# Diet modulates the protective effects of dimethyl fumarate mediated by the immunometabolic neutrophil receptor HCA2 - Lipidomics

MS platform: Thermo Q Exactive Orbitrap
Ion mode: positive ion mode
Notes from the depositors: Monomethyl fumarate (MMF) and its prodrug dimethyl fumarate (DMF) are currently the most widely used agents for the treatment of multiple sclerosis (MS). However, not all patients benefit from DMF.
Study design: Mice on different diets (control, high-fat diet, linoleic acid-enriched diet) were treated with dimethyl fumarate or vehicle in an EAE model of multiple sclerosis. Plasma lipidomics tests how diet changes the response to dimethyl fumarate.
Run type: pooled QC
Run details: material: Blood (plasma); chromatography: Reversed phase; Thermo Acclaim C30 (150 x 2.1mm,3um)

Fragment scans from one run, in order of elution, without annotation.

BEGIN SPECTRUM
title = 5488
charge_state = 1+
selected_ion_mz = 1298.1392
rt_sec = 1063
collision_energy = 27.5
│ idx │ Ion m/z │ I(rel) │
│ 1 │ 91.954 │ 56 │
│ 2 │ 312.241 │ 35 │
│ 3 │ 320.925 │ 30 │
│ 4 │ 631.567 │ 36 │
│ 5 │ 689.567 │ 100 │
│ 6 │ 715.582 │ 86 │
│ 7 │ 1254.973 │ 43 │
END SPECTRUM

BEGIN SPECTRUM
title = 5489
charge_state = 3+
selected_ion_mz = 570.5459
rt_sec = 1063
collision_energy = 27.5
│ idx │ Ion m/z │ I(rel) │
│ 1 │ 267.945 │ 11 │
│ 2 │ 272.296 │ 16 │
│ 3 │ 548.204 │ 15 │
│ 4 │ 570.547 │ 100 │
│ 5 │ 735.048 │ 15 │
│ 6 │ 770.550 │ 16 │
│ 7 │ 793.682 │ 14 │
│ 8 │ 865.253 │ 14 │
│ 9 │ 872.317 │ 15 │
│ 10 │ 941.985 │ 16 │
END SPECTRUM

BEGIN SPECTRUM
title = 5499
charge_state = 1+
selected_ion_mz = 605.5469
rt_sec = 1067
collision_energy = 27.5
│ idx │ Ion m/z │ I(rel) │
│ 1 │ 91.950 │ 18 │
│ 2 │ 91.955 │ 10 │
│ 3 │ 93.037 │ 8 │
│ 4 │ 158.860 │ 7 │
│ 5 │ 236.149 │ 7 │
│ 6 │ 301.316 │ 6 │
│ 7 │ 605.547 │ 100 │
END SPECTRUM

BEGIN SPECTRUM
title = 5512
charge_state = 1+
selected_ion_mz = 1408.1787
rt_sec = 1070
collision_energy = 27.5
│ idx │ Ion m/z │ I(rel) │
│ 1 │ 153.872 │ 5 │
│ 2 │ 236.061 │ 5 │
│ 3 │ 378.430 │ 5 │
│ 4 │ 439.378 │ 10 │
│ 5 │ 461.360 │ 10 │
│ 6 │ 519.438 │ 7 │
│ 7 │ 541.421 │ 16 │
│ 8 │ 689.573 │ 23 │
│ 9 │ 741.482 │ 8 │
│ 10 │ 741.602 │ 100 │
END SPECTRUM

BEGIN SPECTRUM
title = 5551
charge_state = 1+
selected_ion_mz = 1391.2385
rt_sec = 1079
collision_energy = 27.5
│ idx │ Ion m/z │ I(rel) │
│ 1 │ 221.048 │ 12 │
│ 2 │ 296.173 │ 11 │
│ 3 │ 672.628 │ 100 │
│ 4 │ 741.603 │ 79 │
END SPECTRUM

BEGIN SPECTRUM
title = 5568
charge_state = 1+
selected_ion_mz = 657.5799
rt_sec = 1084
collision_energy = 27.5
│ idx │ Ion m/z │ I(rel) │
│ 1 │ 60.296 │ 9 │
│ 2 │ 67.698 │ 9 │
│ 3 │ 70.787 │ 10 │
│ 4 │ 80.242 │ 9 │
│ 5 │ 91.949 │ 33 │
│ 6 │ 114.246 │ 10 │
│ 7 │ 160.343 │ 11 │
│ 8 │ 215.355 │ 10 │
│ 9 │ 230.609 │ 11 │
│ 10 │ 657.580 │ 100 │
END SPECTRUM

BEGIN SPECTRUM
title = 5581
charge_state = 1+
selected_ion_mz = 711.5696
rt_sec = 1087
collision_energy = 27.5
│ idx │ Ion m/z │ I(rel) │
│ 1 │ 91.952 │ 9 │
│ 2 │ 310.720 │ 9 │
│ 3 │ 325.215 │ 81 │
│ 4 │ 327.229 │ 12 │
│ 5 │ 334.741 │ 10 │
│ 6 │ 343.225 │ 71 │
│ 7 │ 380.241 │ 10 │
│ 8 │ 458.209 │ 9 │
│ 9 │ 698.527 │ 10 │
│ 10 │ 711.572 │ 100 │
END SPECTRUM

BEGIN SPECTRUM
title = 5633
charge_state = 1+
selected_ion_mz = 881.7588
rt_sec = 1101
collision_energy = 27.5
│ idx │ Ion m/z │ I(rel) │
│ 1 │ 91.949 │ 49 │
│ 2 │ 91.954 │ 52 │
│ 3 │ 117.988 │ 27 │
│ 4 │ 184.074 │ 100 │
│ 5 │ 197.022 │ 27 │
│ 6 │ 229.164 │ 26 │
│ 7 │ 261.221 │ 34 │
│ 8 │ 524.455 │ 28 │
END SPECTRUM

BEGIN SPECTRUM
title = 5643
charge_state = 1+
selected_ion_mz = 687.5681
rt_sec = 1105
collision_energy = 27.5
│ idx │ Ion m/z │ I(rel) │
│ 1 │ 91.947 │ 35 │
│ 2 │ 91.953 │ 56 │
│ 3 │ 97.135 │ 17 │
│ 4 │ 108.949 │ 15 │
│ 5 │ 135.166 │ 15 │
│ 6 │ 216.091 │ 19 │
│ 7 │ 225.068 │ 17 │
│ 8 │ 278.238 │ 18 │
│ 9 │ 319.225 │ 100 │
│ 10 │ 434.418 │ 17 │
END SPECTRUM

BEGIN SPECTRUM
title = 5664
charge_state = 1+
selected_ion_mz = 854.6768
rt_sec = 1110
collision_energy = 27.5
│ idx │ Ion m/z │ I(rel) │
│ 1 │ 60.056 │ 24 │
│ 2 │ 91.951 │ 100 │
│ 3 │ 106.044 │ 24 │
│ 4 │ 554.426 │ 29 │
│ 5 │ 641.041 │ 28 │
END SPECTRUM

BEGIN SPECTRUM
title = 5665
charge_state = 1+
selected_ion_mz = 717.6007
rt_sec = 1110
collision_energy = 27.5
│ idx │ Ion m/z │ I(rel) │
│ 1 │ 91.950 │ 100 │
│ 2 │ 100.139 │ 31 │
│ 3 │ 168.818 │ 31 │
│ 4 │ 439.383 │ 37 │
│ 5 │ 493.049 │ 32 │
│ 6 │ 657.550 │ 35 │
│ 7 │ 682.235 │ 38 │
│ 8 │ 717.596 │ 75 │
END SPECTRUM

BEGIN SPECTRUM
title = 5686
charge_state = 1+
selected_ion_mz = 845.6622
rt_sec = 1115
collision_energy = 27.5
│ idx │ Ion m/z │ I(rel) │
│ 1 │ 91.950 │ 100 │
│ 2 │ 174.206 │ 21 │
│ 3 │ 184.073 │ 39 │
│ 4 │ 295.861 │ 21 │
│ 5 │ 421.477 │ 23 │
│ 6 │ 541.209 │ 21 │
│ 7 │ 845.659 │ 76 │
END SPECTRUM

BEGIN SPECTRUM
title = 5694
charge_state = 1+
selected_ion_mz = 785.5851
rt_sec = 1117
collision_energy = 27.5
│ idx │ Ion m/z │ I(rel) │
│ 1 │ 91.950 │ 13 │
│ 2 │ 184.074 │ 16 │
│ 3 │ 439.377 │ 8 │
│ 4 │ 461.363 │ 7 │
│ 5 │ 467.409 │ 14 │
│ 6 │ 489.391 │ 17 │
│ 7 │ 495.444 │ 14 │
│ 8 │ 517.424 │ 12 │
│ 9 │ 717.487 │ 8 │
│ 10 │ 717.603 │ 100 │
END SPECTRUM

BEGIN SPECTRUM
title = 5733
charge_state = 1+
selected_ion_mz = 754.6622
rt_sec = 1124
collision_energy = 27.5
│ idx │ Ion m/z │ I(rel) │
│ 1 │ 53.034 │ 14 │
│ 2 │ 60.056 │ 100 │
│ 3 │ 60.081 │ 76 │
│ 4 │ 91.952 │ 61 │
│ 5 │ 184.074 │ 20 │
│ 6 │ 257.828 │ 18 │
│ 7 │ 404.943 │ 20 │
│ 8 │ 686.014 │ 25 │
END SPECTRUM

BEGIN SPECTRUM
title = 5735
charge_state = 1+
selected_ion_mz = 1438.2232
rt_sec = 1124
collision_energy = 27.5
│ idx │ Ion m/z │ I(rel) │
│ 1 │ 439.380 │ 10 │
│ 2 │ 461.361 │ 11 │
│ 3 │ 467.412 │ 3 │
│ 4 │ 489.394 │ 4 │
│ 5 │ 495.441 │ 6 │
│ 6 │ 517.427 │ 5 │
│ 7 │ 521.458 │ 9 │
│ 8 │ 543.440 │ 11 │
│ 9 │ 717.603 │ 48 │
│ 10 │ 743.619 │ 100 │
END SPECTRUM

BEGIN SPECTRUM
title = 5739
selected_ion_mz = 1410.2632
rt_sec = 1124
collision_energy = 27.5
│ idx │ Ion m/z │ I(rel) │
│ 1 │ 227.165 │ 31 │
│ 2 │ 439.381 │ 51 │
│ 3 │ 440.383 │ 51 │
│ 4 │ 467.411 │ 36 │
│ 5 │ 468.414 │ 55 │
│ 6 │ 495.444 │ 41 │
│ 7 │ 496.446 │ 100 │
│ 8 │ 497.446 │ 59 │
│ 9 │ 582.471 │ 30 │
│ 10 │ 965.330 │ 29 │
END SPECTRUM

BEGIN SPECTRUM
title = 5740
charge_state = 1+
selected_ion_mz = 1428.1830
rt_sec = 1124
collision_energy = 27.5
│ idx │ Ion m/z │ I(rel) │
│ 1 │ 117.133 │ 87 │
│ 2 │ 166.895 │ 99 │
│ 3 │ 304.377 │ 100 │
│ 4 │ 481.281 │ 88 │
│ 5 │ 579.213 │ 88 │
│ 6 │ 590.565 │ 97 │
│ 7 │ 594.810 │ 92 │
│ 8 │ 1070.246 │ 100 │
END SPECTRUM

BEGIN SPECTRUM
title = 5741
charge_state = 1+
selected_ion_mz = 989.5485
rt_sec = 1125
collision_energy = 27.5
│ idx │ Ion m/z │ I(rel) │
│ 1 │ 90.977 │ 48 │
│ 2 │ 91.948 │ 34 │
│ 3 │ 91.954 │ 56 │
│ 4 │ 142.949 │ 14 │
│ 5 │ 158.964 │ 73 │
│ 6 │ 226.952 │ 100 │
│ 7 │ 227.889 │ 15 │
│ 8 │ 303.212 │ 17 │
│ 9 │ 346.143 │ 18 │
│ 10 │ 496.746 │ 17 │
END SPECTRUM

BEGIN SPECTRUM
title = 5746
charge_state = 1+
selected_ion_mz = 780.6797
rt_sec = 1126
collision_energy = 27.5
│ idx │ Ion m/z │ I(rel) │
│ 1 │ 60.056 │ 58 │
│ 2 │ 60.081 │ 52 │
│ 3 │ 60.921 │ 37 │
│ 4 │ 91.949 │ 100 │
│ 5 │ 209.077 │ 41 │
│ 6 │ 506.804 │ 47 │
END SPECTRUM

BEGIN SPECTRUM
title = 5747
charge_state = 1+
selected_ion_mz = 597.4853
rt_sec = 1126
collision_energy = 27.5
│ idx │ Ion m/z │ I(rel) │
│ 1 │ 67.054 │ 31 │
│ 2 │ 81.070 │ 62 │
│ 3 │ 83.086 │ 36 │
│ 4 │ 91.948 │ 77 │
│ 5 │ 91.954 │ 70 │
│ 6 │ 93.070 │ 42 │
│ 7 │ 95.086 │ 100 │
│ 8 │ 109.102 │ 32 │
│ 9 │ 167.862 │ 39 │
│ 10 │ 373.864 │ 36 │
END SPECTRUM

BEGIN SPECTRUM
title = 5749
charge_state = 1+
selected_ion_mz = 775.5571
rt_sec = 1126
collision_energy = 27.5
│ idx │ Ion m/z │ I(rel) │
│ 1 │ 80.948 │ 100 │
│ 2 │ 91.951 │ 66 │
│ 3 │ 92.089 │ 18 │
│ 4 │ 403.931 │ 20 │
END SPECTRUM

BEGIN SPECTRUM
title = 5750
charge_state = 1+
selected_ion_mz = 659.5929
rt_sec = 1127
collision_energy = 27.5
│ idx │ Ion m/z │ I(rel) │
│ 1 │ 91.951 │ 100 │
│ 2 │ 110.136 │ 12 │
│ 3 │ 133.925 │ 12 │
│ 4 │ 357.296 │ 18 │
│ 5 │ 358.440 │ 13 │
│ 6 │ 374.792 │ 13 │
│ 7 │ 391.425 │ 15 │
│ 8 │ 644.058 │ 16 │
│ 9 │ 659.599 │ 55 │
END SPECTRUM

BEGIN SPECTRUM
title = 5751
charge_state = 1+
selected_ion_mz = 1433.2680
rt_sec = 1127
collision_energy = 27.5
│ idx │ Ion m/z │ I(rel) │
│ 1 │ 101.929 │ 18 │
│ 2 │ 109.102 │ 21 │
│ 3 │ 146.882 │ 21 │
│ 4 │ 183.175 │ 32 │
│ 5 │ 439.380 │ 100 │
│ 6 │ 467.411 │ 41 │
│ 7 │ 495.441 │ 67 │
│ 8 │ 521.461 │ 89 │
│ 9 │ 604.259 │ 22 │
│ 10 │ 786.563 │ 23 │
END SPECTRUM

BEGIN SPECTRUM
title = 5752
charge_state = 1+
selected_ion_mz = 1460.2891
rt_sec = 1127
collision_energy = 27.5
│ idx │ Ion m/z │ I(rel) │
│ 1 │ 183.176 │ 53 │
│ 2 │ 193.105 │ 48 │
│ 3 │ 265.131 │ 48 │
│ 4 │ 439.379 │ 74 │
│ 5 │ 467.410 │ 100 │
│ 6 │ 468.418 │ 58 │
│ 7 │ 521.460 │ 65 │
│ 8 │ 522.462 │ 61 │
│ 9 │ 1457.301 │ 59 │
END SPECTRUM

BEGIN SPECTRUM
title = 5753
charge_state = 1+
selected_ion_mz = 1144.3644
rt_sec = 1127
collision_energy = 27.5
│ idx │ Ion m/z │ I(rel) │
│ 1 │ 91.949 │ 100 │
│ 2 │ 91.955 │ 73 │
│ 3 │ 225.045 │ 30 │
│ 4 │ 239.096 │ 62 │
│ 5 │ 243.207 │ 24 │
│ 6 │ 388.699 │ 24 │
│ 7 │ 389.705 │ 23 │
│ 8 │ 474.483 │ 22 │
│ 9 │ 588.637 │ 23 │
│ 10 │ 671.312 │ 22 │
END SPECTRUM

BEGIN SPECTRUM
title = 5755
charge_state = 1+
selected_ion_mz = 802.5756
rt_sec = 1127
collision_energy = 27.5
│ idx │ Ion m/z │ I(rel) │
│ 1 │ 91.950 │ 100 │
│ 2 │ 100.869 │ 23 │
│ 3 │ 184.075 │ 28 │
│ 4 │ 232.151 │ 23 │
│ 5 │ 330.969 │ 23 │
END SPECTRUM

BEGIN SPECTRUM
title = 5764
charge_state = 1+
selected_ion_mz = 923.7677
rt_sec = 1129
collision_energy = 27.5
│ idx │ Ion m/z │ I(rel) │
│ 1 │ 91.949 │ 58 │
│ 2 │ 91.955 │ 28 │
│ 3 │ 165.976 │ 16 │
│ 4 │ 230.043 │ 18 │
│ 5 │ 321.240 │ 23 │
│ 6 │ 492.821 │ 17 │
│ 7 │ 515.923 │ 18 │
│ 8 │ 726.102 │ 21 │
│ 9 │ 923.770 │ 100 │
END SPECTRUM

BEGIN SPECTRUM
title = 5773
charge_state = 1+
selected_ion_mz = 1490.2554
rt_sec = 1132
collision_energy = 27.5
│ idx │ Ion m/z │ I(rel) │
│ 1 │ 192.208 │ 37 │
│ 2 │ 348.351 │ 34 │
│ 3 │ 696.965 │ 42 │
│ 4 │ 769.628 │ 100 │
│ 5 │ 770.634 │ 93 │
│ 6 │ 795.653 │ 59 │
│ 7 │ 796.648 │ 59 │
│ 8 │ 902.429 │ 34 │
│ 9 │ 1191.249 │ 36 │
END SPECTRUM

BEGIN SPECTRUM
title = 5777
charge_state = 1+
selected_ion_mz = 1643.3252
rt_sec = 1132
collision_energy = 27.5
│ idx │ Ion m/z │ I(rel) │
│ 1 │ 140.882 │ 53 │
│ 2 │ 147.117 │ 54 │
│ 3 │ 181.232 │ 61 │
│ 4 │ 285.642 │ 65 │
│ 5 │ 551.064 │ 96 │
│ 6 │ 949.699 │ 99 │
│ 7 │ 1077.123 │ 100 │
END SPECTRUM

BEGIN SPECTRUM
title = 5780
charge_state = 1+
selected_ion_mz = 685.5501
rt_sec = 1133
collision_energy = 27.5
│ idx │ Ion m/z │ I(rel) │
│ 1 │ 70.929 │ 18 │
│ 2 │ 91.950 │ 66 │
│ 3 │ 152.046 │ 18 │
│ 4 │ 201.871 │ 20 │
│ 5 │ 317.207 │ 100 │
│ 6 │ 472.516 │ 20 │
│ 7 │ 685.552 │ 50 │
END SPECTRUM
